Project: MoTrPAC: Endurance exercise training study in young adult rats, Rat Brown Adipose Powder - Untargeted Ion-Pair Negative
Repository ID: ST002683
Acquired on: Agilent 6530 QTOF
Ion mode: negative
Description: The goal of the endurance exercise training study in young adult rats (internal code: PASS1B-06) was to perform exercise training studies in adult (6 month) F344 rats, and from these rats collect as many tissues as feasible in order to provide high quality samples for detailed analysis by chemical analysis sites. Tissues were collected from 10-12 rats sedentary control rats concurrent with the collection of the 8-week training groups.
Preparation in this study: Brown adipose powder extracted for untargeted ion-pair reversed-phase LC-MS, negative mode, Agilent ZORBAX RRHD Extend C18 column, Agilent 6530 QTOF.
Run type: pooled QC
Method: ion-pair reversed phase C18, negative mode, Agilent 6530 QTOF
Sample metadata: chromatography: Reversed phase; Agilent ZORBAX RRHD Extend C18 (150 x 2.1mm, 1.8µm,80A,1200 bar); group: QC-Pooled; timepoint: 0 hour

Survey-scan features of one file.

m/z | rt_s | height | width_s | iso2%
166.975 | 584 | 4.2e3 | 5 | -
487.973 | 584 | 3.9e3 | 5 | -
700.078 | 584 | 2.8e3 | 5 | -
868.003 | 584 | 2.5e3 | 4 | -
1121.120 | 584 | 2.0e3 | 5 | -
411.996 | 585 | 5.0e3 | 4 | -
806.999 | 585 | 3.1e3 | 4 | -
628.010 | 585 | 2.9e3 | 4 | -
588.988 | 585 | 2.6e3 | 4 | -
96.971 | 585 | 2.1e3 | 6 | -
380.023 | 585 | 2.1e3 | 6 | -
599.995 | 586 | 9.9e3 | 5 | -
184.986 | 586 | 6.0e3 | 6 | -
659.112 | 586 | 6.0e3 | 9 | -
470.002 | 586 | 5.7e3 | 4 | -
59.015 | 586 | 4.2e3 | 11 | -
370.980 | 586 | 4.2e3 | 4 | -
535.988 | 586 | 4.1e3 | 4 | -
621.977 | 586 | 4.1e3 | 4 | -
403.967 | 586 | 3.8e3 | 3 | -
660.999 | 586 | 3.8e3 | 4 | -
161.914 | 586 | 3.0e3 | 4 | -
295.918 | 586 | 2.7e3 | 4 | -
369.276 | 586 | 2.3e3 | 10 | -
78.960 | 586 | 2.0e3 | 7 | -
1082.058 | 586 | 2.0e3 | 5 | -
79.959 | 587 | 7.6e3 | 4 | -
351.976 | 587 | 5.5e3 | 3 | -
928.061 | 587 | 4.9e3 | 3 | -
633.954 | 587 | 4.0e3 | 5 | -
1158.046 | 587 | 2.7e3 | 6 | -
1146.068 | 587 | 2.6e3 | 3 | -
808.138 | 587 | 2.4e3 | 7 | 26
620.020 | 588 | 9.8e3 | 6 | -
1037.035 | 588 | 9.4e3 | 4 | 19
315.942 | 588 | 6.5e3 | 5 | -
293.960 | 588 | 6.0e3 | 4 | -
1059.014 | 588 | 4.5e3 | 4 | -
534.923 | 588 | 3.8e3 | 5 | -
764.051 | 588 | 3.8e3 | 6 | -
827.047 | 588 | 2.1e3 | 4 | -
539.985 | 589 | 4.2e3 | 5 | -
1156.985 | 589 | 4.0e3 | 4 | -
862.018 | 589 | 3.8e3 | 9 | 34
500.963 | 589 | 2.1e3 | 5 | -
959.985 | 590 | 9.4e3 | 6 | 17
1057.953 | 590 | 8.0e3 | 4 | -
1177.900 | 590 | 3.4e3 | 4 | -
1079.933 | 590 | 2.0e3 | 4 | -
709.112 | 590 | 2.0e3 | 8 | -
216.910 | 591 | 5.1e3 | 5 | -
670.049 | 591 | 4.3e3 | 5 | -
336.859 | 591 | 4.0e3 | 5 | -
456.809 | 591 | 2.3e3 | 4 | -
341.048 | 592 | 4.5e3 | 6 | -
88.989 | 592 | 3.0e3 | 5 | -
556.905 | 592 | 2.5e3 | 4 | -
664.117 | 593 | 8.6e3 | 6 | -
194.928 | 593 | 8.3e3 | 6 | -
436.956 | 593 | 6.5e3 | 4 | -
458.938 | 593 | 3.7e3 | 4 | -
1082.067 | 593 | 3.0e3 | 6 | -
696.141 | 593 | 2.6e3 | 7 | -
885.969 | 594 | 6.3e3 | 3 | -
678.987 | 594 | 4.4e3 | 5 | -
345.009 | 594 | 4.3e3 | 7 | -
360.971 | 594 | 3.7e3 | 6 | -
461.047 | 594 | 3.5e3 | 6 | -
700.967 | 594 | 2.6e3 | 3 | -
370.971 | 594 | 2.1e3 | 5 | -
973.001 | 595 | 7.2e3 | 5 | -
951.019 | 595 | 5.8e3 | 5 | -
1127.998 | 595 | 4.2e3 | 4 | -
540.055 | 595 | 3.8e3 | 11 | -
1169.096 | 595 | 3.2e3 | 5 | -
394.002 | 595 | 3.2e3 | 5 | -
809.983 | 595 | 3.1e3 | 6 | -
994.983 | 595 | 3.0e3 | 4 | -
261.019 | 595 | 2.4e3 | 5 | -
794.021 | 595 | 2.2e3 | 4 | -
700.034 | 596 | 5.1e3 | 6 | -
905.964 | 596 | 5.0e3 | 6 | 48
440.041 | 596 | 4.1e3 | 6 | -
535.055 | 596 | 4.1e3 | 5 | -
538.000 | 596 | 4.0e3 | 7 | -
1105.126 | 596 | 3.6e3 | 6 | -
717.026 | 596 | 3.3e3 | 4 | -
612.015 | 596 | 2.5e3 | 8 | -
867.069 | 596 | 2.4e3 | 6 | -
773.082 | 596 | 2.4e3 | 7 | -
967.082 | 596 | 2.3e3 | 5 | -
777.084 | 597 | 5.0e3 | 5 | -
891.006 | 597 | 4.9e3 | 7 | -
869.060 | 597 | 4.1e3 | 7 | -
890.052 | 597 | 3.5e3 | 6 | -
530.008 | 597 | 3.4e3 | 7 | -
796.030 | 597 | 3.2e3 | 8 | -
261.978 | 597 | 3.1e3 | 5 | -
525.949 | 597 | 3.1e3 | 6 | -
468.034 | 597 | 3.0e3 | 6 | -
368.999 | 597 | 2.7e3 | 5 | -
1086.267 | 597 | 2.2e3 | 7 | -
886.099 | 598 | 8.4e3 | 6 | -
532.982 | 598 | 7.6e3 | 8 | -
901.815 | 598 | 5.5e3 | 8 | -
689.010 | 598 | 3.3e3 | 5 | -
1021.091 | 598 | 3.0e3 | 7 | -
980.933 | 598 | 2.9e3 | 6 | -
978.933 | 598 | 2.5e3 | 6 | -
353.005 | 599 | 8.7e3 | 5 | -
522.066 | 599 | 3.2e3 | 5 | -
526.965 | 599 | 3.1e3 | 10 | -
918.998 | 599 | 2.9e3 | 7 | -
553.901 | 599 | 2.8e3 | 8 | -
859.080 | 599 | 2.5e3 | 7 | -
791.100 | 599 | 2.3e3 | 5 | -
550.903 | 599 | 2.2e3 | 7 | -
665.069 | 600 | 5.9e3 | 7 | 14
802.017 | 600 | 4.1e3 | 5 | -
983.175 | 600 | 2.3e3 | 5 | -
1092.099 | 600 | 2.0e3 | 6 | -
662.014 | 601 | 4.0e3 | 5 | -
470.103 | 601 | 3.1e3 | 11 | -
673.970 | 601 | 2.4e3 | 7 | 46
670.962 | 601 | 2.0e3 | 6 | -
405.029 | 602 | 7.8e3 | 5 | -
459.121 | 602 | 4.5e3 | 6 | -
405.073 | 602 | 4.4e3 | 6 | -
435.958 | 602 | 3.1e3 | 6 | -
197.040 | 602 | 2.5e3 | 6 | -
213.002 | 602 | 2.4e3 | 6 | -
275.997 | 603 | 3.3e3 | 7 | -
806.147 | 603 | 2.0e3 | 11 | -
1089.185 | 604 | 5.2e3 | 5 | 25
1051.948 | 604 | 3.2e3 | 3 | -
1111.168 | 604 | 2.8e3 | 6 | -
805.145 | 604 | 2.1e3 | 6 | -
840.101 | 605 | 4.5e3 | 5 | -
558.064 | 605 | 2.7e3 | 18 | -
824.207 | 605 | 2.2e3 | 10 | -
537.781 | 605 | 2.1e3 | 16 | -
603.966 | 606 | 3.0e3 | 8 | -
706.122 | 606 | 2.3e3 | 6 | -
611.145 | 607 | 5.6e3 | 31 | -
493.106 | 607 | 3.7e3 | 5 | -
916.213 | 607 | 3.0e3 | 7 | 19
280.159 | 608 | 3.1e3 | 40 | -
807.149 | 608 | 2.3e3 | 7 | -
804.044 | 609 | 2.6e3 | 6 | 35
273.002 | 610 | 2.7e3 | 4 | -
455.098 | 612 | 9.3e3 | 6 | -
338.989 | 612 | 8.7e3 | 7 | -
644.147 | 612 | 6.2e3 | 6 | 15
799.022 | 612 | 3.3e3 | 8 | -
360.970 | 612 | 2.2e3 | 7 | -
942.247 | 613 | 9.3e3 | 6 | 19
790.072 | 613 | 4.3e3 | 5 | -
326.193 | 613 | 3.2e3 | 25 | -
964.230 | 613 | 2.2e3 | 6 | -
336.033 | 613 | 2.1e3 | 5 | -
473.031 | 615 | 8.4e3 | 6 | -
467.182 | 615 | 3.0e3 | 6 | -
890.185 | 615 | 2.4e3 | 6 | -
217.003 | 615 | 2.0e3 | 10 | -
772.160 | 616 | 3.3e3 | 6 | -
495.013 | 616 | 2.7e3 | 6 | -
726.169 | 616 | 2.3e3 | 6 | -
448.005 | 617 | 8.2e3 | 7 | -
853.058 | 617 | 6.0e3 | 5 | -
124.984 | 617 | 5.2e3 | 16 | -
875.037 | 617 | 2.8e3 | 6 | -
798.175 | 617 | 2.3e3 | 6 | -
437.046 | 617 | 2.2e3 | 6 | -
422.087 | 618 | 5.9e3 | 5 | -
1009.149 | 618 | 4.3e3 | 5 | 17
617.959 | 618 | 3.5e3 | 8 | -
604.101 | 619 | 8.3e3 | 6 | -
825.095 | 619 | 3.5e3 | 10 | -
1031.130 | 619 | 3.3e3 | 5 | -
626.083 | 619 | 2.3e3 | 7 | -
729.170 | 620 | 5.4e3 | 6 | 29
778.082 | 621 | 7.0e3 | 7 | 25
564.040 | 622 | 6.9e3 | 6 | -
521.001 | 622 | 3.3e3 | 5 | -
525.097 | 622 | 2.2e3 | 7 | -
722.097 | 623 | 6.4e3 | 6 | -
721.095 | 623 | 6.2e3 | 5 | -
669.150 | 623 | 4.6e3 | 7 | -
947.153 | 623 | 3.0e3 | 7 | -
698.099 | 623 | 2.8e3 | 6 | -
225.927 | 623 | 2.5e3 | 8 | -
697.097 | 623 | 2.1e3 | 5 | -
345.135 | 624 | 6.1e3 | 6 | -
711.107 | 624 | 5.5e3 | 6 | -
724.110 | 624 | 3.5e3 | 6 | 35
875.146 | 624 | 3.0e3 | 6 | -
661.122 | 625 | 4.7e3 | 5 | -
776.154 | 625 | 2.8e3 | 6 | -
859.183 | 625 | 2.1e3 | 7 | -
285.072 | 625 | 7.7e3 | 5 | -
325.065 | 625 | 6.5e3 | 5 | -
788.097 | 625 | 6.3e3 | 6 | -
790.169 | 625 | 3.7e3 | 7 | 44
410.042 | 625 | 2.1e3 | 5 | -
885.117 | 626 | 4.6e3 | 6 | 28
792.110 | 626 | 2.9e3 | 5 | -
675.135 | 626 | 2.6e3 | 6 | -
540.056 | 626 | 2.5e3 | 15 | -
601.077 | 628 | 2.7e3 | 8 | -
709.094 | 629 | 6.4e3 | 8 | -
710.098 | 629 | 6.4e3 | 7 | -
872.099 | 629 | 2.6e3 | 7 | -
731.077 | 629 | 2.3e3 | 10 | -
709.097 | 630 | 5.7e3 | 10 | -
928.143 | 630 | 5.0e3 | 6 | 26
1009.109 | 630 | 3.6e3 | 8 | -
325.035 | 630 | 2.4e3 | 5 | -
493.105 | 630 | 2.1e3 | 6 | -
1111.116 | 631 | 4.8e3 | 6 | 29
172.992 | 631 | 3.2e3 | 5 | -
484.048 | 632 | 2.9e3 | 6 | -
950.126 | 632 | 2.5e3 | 5 | -
212.003 | 632 | 2.3e3 | 6 | -
1133.100 | 632 | 2.2e3 | 4 | -
859.132 | 632 | 2.0e3 | 7 | -
804.038 | 633 | 9.4e3 | 6 | 20
427.137 | 633 | 9.3e3 | 6 | -
713.256 | 633 | 7.3e3 | 4 | -
528.054 | 633 | 6.5e3 | 5 | -
515.089 | 633 | 5.0e3 | 6 | -
922.132 | 633 | 3.0e3 | 10 | -
853.092 | 633 | 2.7e3 | 6 | -
600.069 | 633 | 2.6e3 | 6 | -
861.117 | 633 | 2.6e3 | 8 | 73
634.930 | 633 | 2.3e3 | 14 | -
798.236 | 633 | 2.3e3 | 4 | -
509.140 | 633 | 2.3e3 | 4 | -
770.087 | 633 | 2.2e3 | 6 | -
918.101 | 633 | 2.1e3 | 10 | -
803.111 | 634 | 8.9e3 | 6 | -
826.021 | 634 | 4.6e3 | 5 | -
1031.167 | 634 | 4.2e3 | 12 | -
732.077 | 634 | 3.1e3 | 10 | -
874.112 | 634 | 2.8e3 | 6 | -
845.118 | 634 | 2.5e3 | 8 | -
811.134 | 634 | 2.2e3 | 6 | 50
847.075 | 634 | 2.2e3 | 6 | -
825.096 | 635 | 3.7e3 | 7 | -
854.126 | 635 | 3.2e3 | 8 | -
543.014 | 635 | 2.6e3 | 8 | -
800.082 | 635 | 2.1e3 | 10 | -
610.112 | 636 | 8.0e3 | 6 | -
443.125 | 636 | 7.4e3 | 5 | -
903.113 | 636 | 4.1e3 | 8 | -
357.006 | 636 | 2.4e3 | 5 | -
481.978 | 636 | 2.4e3 | 20 | -
798.063 | 636 | 2.4e3 | 6 | -
815.110 | 636 | 2.1e3 | 7 | -
347.149 | 637 | 5.0e3 | 5 | -
556.059 | 637 | 3.9e3 | 6 | -
901.092 | 637 | 2.3e3 | 8 | -
751.098 | 637 | 2.2e3 | 6 | -
864.096 | 638 | 5.1e3 | 9 | -
712.067 | 638 | 4.1e3 | 6 | -
707.970 | 638 | 2.8e3 | 6 | -
841.095 | 638 | 2.6e3 | 9 | -
657.097 | 638 | 2.6e3 | 7 | -
685.988 | 638 | 2.5e3 | 5 | -
653.113 | 639 | 7.8e3 | 7 | -
864.090 | 639 | 5.6e3 | 6 | -
622.991 | 639 | 4.4e3 | 5 | -
822.107 | 639 | 3.9e3 | 6 | -
858.104 | 639 | 3.2e3 | 7 | -
782.132 | 639 | 3.1e3 | 5 | -
1129.988 | 639 | 2.3e3 | 4 | -
1086.022 | 639 | 2.1e3 | 5 | -
681.064 | 639 | 2.0e3 | 4 | -
933.985 | 640 | 9.8e3 | 7 | 18
836.122 | 640 | 8.9e3 | 6 | 20
709.059 | 640 | 7.7e3 | 6 | 18
707.076 | 640 | 5.6e3 | 6 | -
826.078 | 640 | 5.4e3 | 7 | -
686.141 | 640 | 3.2e3 | 5 | -
823.086 | 640 | 3.2e3 | 5 | -
810.059 | 640 | 2.9e3 | 5 | -
786.061 | 640 | 2.8e3 | 5 | -
731.044 | 640 | 2.3e3 | 5 | -
909.098 | 641 | 6.4e3 | 7 | -
651.052 | 641 | 3.6e3 | 5 | -
521.984 | 642 | 8.6e3 | 39 | -
976.087 | 642 | 3.3e3 | 8 | -
828.112 | 643 | 2.8e3 | 5 | -
421.023 | 643 | 2.7e3 | 5 | -
497.065 | 643 | 2.2e3 | 6 | -
891.109 | 644 | 9.6e3 | 8 | 11
495.102 | 644 | 6.3e3 | 7 | -
982.070 | 644 | 5.0e3 | 7 | -
591.032 | 644 | 4.8e3 | 6 | -
498.069 | 644 | 2.2e3 | 6 | -
885.091 | 644 | 2.1e3 | 8 | -
620.020 | 645 | 6.7e3 | 6 | -
1035.174 | 645 | 2.2e3 | 8 | -
660.013 | 646 | 9.3e3 | 7 | -
241.073 | 646 | 2.4e3 | 4 | -
633.100 | 646 | 2.0e3 | 4 | -
514.038 | 647 | 5.5e3 | 5 | -
776.074 | 647 | 3.6e3 | 8 | -
453.081 | 647 | 2.4e3 | 4 | -
665.042 | 648 | 7.0e3 | 6 | 9
940.125 | 648 | 2.1e3 | 8 | -
213.964 | 649 | 4.9e3 | 4 | -
750.081 | 649 | 3.3e3 | 6 | 33
917.061 | 649 | 2.5e3 | 7 | -
417.120 | 650 | 4.0e3 | 5 | -
484.028 | 650 | 3.2e3 | 6 | -
504.944 | 650 | 3.0e3 | 11 | -
480.114 | 650 | 2.1e3 | 6 | -
533.029 | 651 | 2.4e3 | 5 | -
352.969 | 652 | 7.2e3 | 10 | -
755.075 | 652 | 3.5e3 | 6 | -
719.908 | 652 | 2.3e3 | 6 | -
881.946 | 653 | 3.6e3 | 7 | -
634.930 | 653 | 2.6e3 | 8 | -
628.913 | 654 | 3.7e3 | 14 | -
549.953 | 654 | 2.9e3 | 16 | -
758.064 | 654 | 2.2e3 | 9 | -
326.193 | 654 | 2.1e3 | 14 | -
859.964 | 655 | 6.3e3 | 10 | 12
1057.951 | 655 | 4.6e3 | 12 | -
1094.898 | 655 | 2.3e3 | 13 | -
1072.913 | 656 | 6.2e3 | 10 | 16
529.976 | 656 | 2.3e3 | 14 | -
1068.904 | 657 | 7.4e3 | 8 | 42
520.006 | 657 | 4.8e3 | 9 | -
989.957 | 657 | 2.7e3 | 16 | -
1027.002 | 657 | 2.6e3 | 6 | -
606.931 | 658 | 1.0e4 | 10 | 8
561.908 | 658 | 3.6e3 | 13 | 54
1049.984 | 658 | 3.4e3 | 10 | -
1159.038 | 658 | 2.6e3 | 7 | -
1042.952 | 658 | 2.5e3 | 7 | -
264.952 | 658 | 2.3e3 | 6 | -
835.041 | 660 | 5.6e3 | 6 | -
739.202 | 660 | 3.5e3 | 14 | -
1063.903 | 660 | 2.1e3 | 8 | -
624.906 | 661 | 3.1e3 | 14 | -
621.899 | 662 | 7.7e3 | 7 | -
590.932 | 662 | 6.5e3 | 9 | -
1087.878 | 662 | 4.9e3 | 8 | 16
576.911 | 662 | 2.3e3 | 10 | -
618.923 | 662 | 2.3e3 | 10 | -
1078.930 | 663 | 5.7e3 | 9 | 40
1100.912 | 663 | 3.0e3 | 7 | -
790.135 | 663 | 2.5e3 | 7 | -
697.156 | 663 | 2.0e3 | 14 | -
634.930 | 665 | 4.8e3 | 10 | -
643.878 | 665 | 2.7e3 | 10 | -
719.908 | 665 | 2.7e3 | 9 | -
804.884 | 666 | 2.6e3 | 8 | -
1000.110 | 666 | 2.6e3 | 8 | -
222.081 | 666 | 2.0e3 | 5 | -
784.073 | 667 | 4.1e3 | 7 | 22
772.176 | 667 | 2.9e3 | 6 | -
1147.133 | 667 | 2.6e3 | 8 | -
683.129 | 669 | 8.1e3 | 5 | 19
146.966 | 669 | 7.3e3 | 7 | -
1099.124 | 669 | 4.6e3 | 7 | 26
994.099 | 670 | 5.4e3 | 4 | -
974.118 | 670 | 5.2e3 | 3 | -
998.097 | 670 | 2.4e3 | 6 | -
62.986 | 674 | 3.2e3 | 9 | -
115.921 | 676 | 5.1e3 | 23 | -
616.111 | 676 | 2.8e3 | 5 | -
126.989 | 676 | 2.5e3 | 7 | -
226.995 | 677 | 4.3e3 | 5 | -
561.540 | 677 | 3.8e3 | 7 | -
125.984 | 677 | 2.0e3 | 5 | -
1097.632 | 678 | 8.3e3 | 7 | -
1099.635 | 678 | 2.4e3 | 7 | -
546.076 | 679 | 8.6e3 | 7 | -
506.991 | 679 | 4.0e3 | 18 | -
207.012 | 679 | 2.5e3 | 5 | -
1108.623 | 679 | 2.4e3 | 8 | 38
1121.152 | 679 | 2.3e3 | 8 | -
59.014 | 680 | 8.7e3 | 9 | -
1109.124 | 680 | 5.8e3 | 8 | 27
618.205 | 680 | 2.1e3 | 5 | -
1014.154 | 681 | 7.5e3 | 6 | 24
1127.100 | 681 | 4.3e3 | 9 | 48
1131.105 | 681 | 3.0e3 | 9 | 42
784.150 | 681 | 2.6e3 | 6 | -
1115.644 | 681 | 2.6e3 | 6 | -
1159.102 | 682 | 8.6e3 | 5 | 24
1104.151 | 682 | 6.1e3 | 10 | -
1036.136 | 682 | 2.8e3 | 6 | -
836.074 | 683 | 7.3e3 | 6 | 15
229.941 | 683 | 7.0e3 | 5 | -
858.059 | 683 | 3.0e3 | 7 | -
798.098 | 683 | 2.5e3 | 5 | -
873.068 | 683 | 2.2e3 | 5 | -
